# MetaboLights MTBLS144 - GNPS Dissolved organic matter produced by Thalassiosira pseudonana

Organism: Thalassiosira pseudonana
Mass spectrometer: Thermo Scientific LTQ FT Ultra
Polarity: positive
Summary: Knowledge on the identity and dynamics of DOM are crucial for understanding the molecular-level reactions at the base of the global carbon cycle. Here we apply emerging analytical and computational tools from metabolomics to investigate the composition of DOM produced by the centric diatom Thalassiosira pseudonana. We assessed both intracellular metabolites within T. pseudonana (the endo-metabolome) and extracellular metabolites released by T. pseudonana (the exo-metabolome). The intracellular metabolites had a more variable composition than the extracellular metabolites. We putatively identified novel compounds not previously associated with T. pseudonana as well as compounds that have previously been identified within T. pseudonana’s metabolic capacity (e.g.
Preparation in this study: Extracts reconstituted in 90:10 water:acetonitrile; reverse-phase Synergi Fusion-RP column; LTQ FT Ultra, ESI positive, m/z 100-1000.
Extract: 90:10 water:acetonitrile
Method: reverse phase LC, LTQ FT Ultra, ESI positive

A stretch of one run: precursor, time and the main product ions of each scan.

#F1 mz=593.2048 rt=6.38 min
{"data": {"217.101": 413, "405.105": 999, "406.020": 155, "546.864": 41}}

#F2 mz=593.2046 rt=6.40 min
{"data": {"216.998": 341, "405.102": 999, "406.100": 113}}

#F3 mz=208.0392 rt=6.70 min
{"data": {"89.108": 63, "133.144": 84, "147.983": 55, "151.145": 110, "160.916": 999, "162.096": 129, "162.983": 79, "164.996": 93, "166.942": 323, "179.123": 81}}

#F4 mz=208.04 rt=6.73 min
{"data": {"117.111": 50, "133.118": 55, "148.024": 79, "151.084": 190, "160.983": 999, "162.041": 145, "162.981": 54, "164.905": 85, "166.080": 146, "166.911": 426, "171.132": 47, "172.104": 69, "178.963": 129}}

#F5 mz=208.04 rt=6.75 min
{"data": {"131.086": 43, "151.197": 112, "161.004": 999, "162.054": 80, "162.979": 61, "165.022": 49, "166.054": 118, "166.908": 459, "178.919": 92}}

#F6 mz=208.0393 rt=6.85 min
{"data": {"147.103": 44, "151.080": 47, "161.000": 999, "161.971": 78, "163.066": 76, "165.124": 76, "165.986": 102, "166.806": 520, "168.057": 62, "178.195": 107, "179.060": 61}}

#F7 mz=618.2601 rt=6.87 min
{"data": {"189.135": 45, "365.122": 49, "388.923": 136, "395.068": 55, "406.405": 70, "406.962": 76, "470.772": 77, "565.105": 115, "571.083": 52, "571.886": 82, "572.800": 48, "581.436": 57, "582.547": 737, "583.134": 999}}

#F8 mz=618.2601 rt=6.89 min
{"data": {"189.115": 105, "365.074": 69, "388.891": 113, "470.807": 40, "564.972": 73, "571.695": 70, "572.879": 47, "582.374": 237, "582.946": 999}}

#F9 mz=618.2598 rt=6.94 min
{"data": {"189.037": 75, "365.185": 58, "389.153": 107, "395.186": 48, "406.921": 91, "570.961": 64, "571.807": 89, "572.855": 63, "582.067": 109, "582.902": 999}}

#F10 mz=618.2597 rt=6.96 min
{"data": {"189.035": 96, "365.246": 64, "388.859": 47, "470.106": 68, "528.231": 44, "549.975": 44, "565.234": 80, "570.718": 142, "571.260": 67, "571.784": 113, "572.709": 192, "576.755": 55, "579.803": 41, "581.176": 54, "582.637": 999, "583.211": 420}}

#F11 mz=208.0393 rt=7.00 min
{"data": {"145.011": 44, "151.122": 89, "160.995": 999, "161.995": 114, "163.051": 76, "165.883": 118, "178.111": 60, "178.909": 100}}

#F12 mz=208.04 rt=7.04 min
{"data": {"133.121": 90, "147.176": 55, "151.117": 112, "161.006": 999, "161.955": 91, "163.108": 110, "164.986": 87, "166.050": 168, "166.869": 633, "179.023": 115}}

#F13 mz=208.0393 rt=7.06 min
{"data": {"133.125": 87, "145.120": 50, "148.099": 45, "151.090": 119, "161.008": 999, "161.924": 59, "162.993": 92, "165.122": 47, "165.895": 145, "166.853": 384, "178.122": 51, "178.978": 116}}

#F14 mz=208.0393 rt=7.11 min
{"data": {"133.171": 45, "134.144": 40, "147.191": 54, "150.979": 78, "161.018": 999, "162.061": 81, "163.117": 53, "164.931": 90, "167.009": 414, "179.137": 77}}

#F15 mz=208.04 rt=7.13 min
{"data": {"88.897": 44, "133.094": 63, "160.954": 999, "162.080": 118, "162.907": 68, "165.029": 89, "166.937": 290, "178.890": 98, "179.919": 69}}

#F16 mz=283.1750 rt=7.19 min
{"data": {"89.058": 617, "133.078": 999, "177.090": 548, "195.109": 188, "239.099": 197, "240.925": 45, "241.862": 104}}

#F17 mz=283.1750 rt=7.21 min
{"data": {"89.076": 548, "133.047": 999, "177.046": 556, "195.091": 182, "239.071": 201, "240.892": 46, "241.829": 95}}

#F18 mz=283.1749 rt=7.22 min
{"data": {"89.077": 592, "133.028": 999, "177.068": 511, "195.033": 159, "239.063": 214, "240.865": 47, "241.857": 98}}

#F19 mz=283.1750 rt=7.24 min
{"data": {"89.036": 513, "133.090": 999, "177.086": 507, "195.034": 138, "239.046": 200, "241.766": 80}}

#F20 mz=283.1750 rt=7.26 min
{"data": {"89.093": 680, "133.076": 999, "134.039": 44, "176.974": 479, "195.076": 180, "239.104": 188, "240.785": 98, "241.870": 169, "242.871": 43}}

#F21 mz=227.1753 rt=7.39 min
{"data": {"96.108": 146, "110.035": 233, "117.132": 294, "127.108": 806, "139.011": 999, "184.932": 117, "185.973": 92, "192.085": 88, "209.127": 75}}

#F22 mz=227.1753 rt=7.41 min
{"data": {"96.105": 50, "100.129": 999, "110.040": 63, "117.128": 71, "127.086": 244, "139.086": 336}}

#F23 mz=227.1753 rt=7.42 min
{"data": {"83.100": 163, "96.094": 122, "110.073": 234, "127.078": 793, "139.100": 999, "192.192": 77}}

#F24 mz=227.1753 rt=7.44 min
{"data": {"83.106": 46, "100.103": 999, "110.108": 90, "117.139": 87, "127.080": 282, "139.015": 356}}

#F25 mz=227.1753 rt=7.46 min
{"data": {"96.101": 103, "110.024": 188, "117.153": 231, "127.075": 718, "139.069": 999, "184.877": 49, "185.924": 40, "192.186": 57, "209.108": 55}}

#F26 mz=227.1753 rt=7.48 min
{"data": {"83.098": 159, "96.074": 166, "110.134": 230, "117.118": 225, "127.087": 739, "139.054": 999, "184.928": 77, "185.883": 61, "192.078": 91, "209.207": 89}}

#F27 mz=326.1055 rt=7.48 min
{"data": {"112.049": 999, "227.153": 111, "246.114": 44, "268.087": 55, "269.138": 266, "281.001": 60, "283.053": 42, "284.855": 68}}

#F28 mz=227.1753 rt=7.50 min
{"data": {"110.065": 197, "117.133": 252, "122.110": 42, "127.057": 813, "139.091": 999, "184.894": 107, "185.935": 73, "192.227": 70, "209.114": 73}}

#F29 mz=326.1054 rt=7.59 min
{"data": {"112.023": 999, "213.061": 63, "246.073": 73, "268.148": 111, "269.100": 673, "270.190": 57, "279.105": 42, "280.917": 44, "283.781": 117, "284.850": 234}}

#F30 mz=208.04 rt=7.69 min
{"data": {"145.073": 65, "146.104": 62, "147.984": 44, "151.189": 98, "160.960": 999, "162.110": 95, "163.035": 116, "164.146": 47, "165.025": 158, "166.077": 129, "166.868": 806, "178.095": 60, "179.073": 132}}

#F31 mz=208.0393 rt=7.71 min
{"data": {"127.096": 43, "133.058": 51, "146.927": 81, "147.977": 113, "151.110": 131, "160.959": 999, "162.102": 122, "162.929": 90, "164.101": 43, "165.948": 195, "166.796": 648, "167.839": 59, "179.028": 67}}

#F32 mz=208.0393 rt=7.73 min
{"data": {"89.119": 89, "117.075": 43, "121.133": 41, "133.178": 92, "145.144": 89, "147.961": 179, "151.122": 95, "160.934": 999, "162.130": 76, "162.979": 100, "164.935": 85, "166.014": 219, "166.872": 679, "177.863": 53, "179.162": 60}}

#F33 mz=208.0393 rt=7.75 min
{"data": {"89.109": 83, "147.134": 41, "148.002": 269, "149.115": 46, "151.062": 221, "161.026": 999, "162.039": 107, "163.060": 53, "164.087": 54, "166.909": 442, "179.007": 59}}

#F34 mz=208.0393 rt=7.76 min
{"data": {"131.167": 50, "133.134": 144, "145.058": 54, "146.164": 53, "147.983": 444, "149.111": 55, "151.073": 49, "157.069": 49, "161.013": 999, "162.041": 147, "163.077": 137, "164.109": 55, "165.058": 176, "166.068": 193, "166.945": 580, "168.113": 40, "175.036": 56, "176.868": 40, "180.114": 43}}

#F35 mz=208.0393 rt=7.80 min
{"data": {"133.166": 102, "145.139": 59, "147.991": 475, "161.014": 999, "162.031": 86, "163.124": 62, "166.973": 419, "168.017": 48, "177.910": 55}}

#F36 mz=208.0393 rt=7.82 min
{"data": {"89.032": 82, "133.149": 71, "145.137": 60, "147.947": 712, "151.091": 118, "160.990": 999, "162.097": 78, "163.114": 59, "165.072": 152, "165.980": 168, "166.892": 583, "179.111": 68}}

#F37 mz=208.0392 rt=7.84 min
{"data": {"145.119": 62, "147.057": 52, "148.011": 766, "151.100": 144, "161.005": 999, "163.088": 78, "165.158": 47, "165.939": 205, "166.887": 595, "173.119": 40, "178.964": 76}}

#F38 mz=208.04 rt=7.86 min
{"data": {"89.057": 41, "133.106": 90, "148.005": 528, "148.909": 58, "151.052": 129, "160.972": 999, "161.989": 133, "162.920": 54, "165.099": 73, "166.087": 185, "166.945": 509, "178.864": 64}}

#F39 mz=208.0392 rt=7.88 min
{"data": {"145.169": 60, "147.972": 498, "151.172": 116, "161.021": 999, "162.096": 77, "163.048": 80, "166.005": 280, "166.917": 468, "167.914": 61, "172.970": 62, "177.844": 46, "179.105": 91}}

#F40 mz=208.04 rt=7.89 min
{"data": {"133.031": 48, "147.927": 418, "149.059": 69, "151.112": 112, "160.946": 999, "162.023": 109, "162.917": 66, "165.212": 52, "166.094": 124, "166.828": 511, "173.097": 45, "179.045": 51}}

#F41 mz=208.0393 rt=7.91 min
{"data": {"89.067": 57, "147.958": 389, "148.997": 85, "151.060": 67, "161.011": 999, "162.056": 96, "163.095": 77, "165.883": 249, "166.831": 709, "178.792": 100}}

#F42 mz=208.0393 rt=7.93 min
{"data": {"117.076": 40, "133.059": 81, "146.948": 42, "147.966": 339, "149.045": 55, "151.054": 137, "161.031": 999, "162.014": 69, "163.074": 54, "163.938": 55, "165.168": 46, "165.982": 166, "166.873": 726, "167.946": 84}}

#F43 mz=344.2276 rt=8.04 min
{"data": {"133.118": 999, "177.067": 413, "220.983": 147, "239.061": 181, "283.127": 207, "296.901": 43, "302.859": 78, "309.081": 79}}

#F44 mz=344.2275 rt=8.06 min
{"data": {"133.055": 999, "177.090": 360, "221.072": 122, "239.080": 199, "283.090": 217, "302.863": 65, "309.087": 74}}

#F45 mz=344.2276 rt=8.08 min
{"data": {"133.080": 999, "177.067": 283, "221.171": 142, "239.090": 167, "283.101": 178, "302.901": 64, "309.168": 64}}

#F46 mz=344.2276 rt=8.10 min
{"data": {"133.064": 999, "177.055": 410, "214.999": 72, "221.020": 172, "239.058": 195, "283.075": 196, "296.844": 63, "298.868": 41, "301.943": 45, "302.815": 147, "309.008": 103}}

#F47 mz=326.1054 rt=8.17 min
{"data": {"112.065": 999, "213.065": 65, "268.135": 122, "269.127": 424, "270.182": 56, "283.013": 44, "283.890": 67, "284.893": 119}}

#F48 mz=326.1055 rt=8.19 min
{"data": {"112.047": 999, "213.040": 57, "246.294": 42, "264.877": 43, "268.120": 210, "269.099": 818, "270.218": 83, "279.125": 64, "280.990": 55, "283.808": 119, "284.915": 259, "285.917": 61}}

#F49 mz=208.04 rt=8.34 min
{"data": {"161.014": 364, "162.051": 98, "163.139": 64, "164.113": 999, "165.084": 726, "166.040": 149, "166.949": 230}}

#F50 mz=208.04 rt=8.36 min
{"data": {"132.973": 73, "147.126": 99, "150.997": 45, "160.981": 330, "162.101": 122, "162.985": 59, "164.137": 999, "165.063": 654, "166.093": 179, "166.919": 228, "180.029": 47}}

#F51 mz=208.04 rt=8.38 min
{"data": {"147.101": 85, "148.094": 52, "151.167": 52, "160.929": 581, "162.093": 58, "162.979": 60, "164.126": 999, "165.030": 769, "166.105": 218, "166.913": 324}}
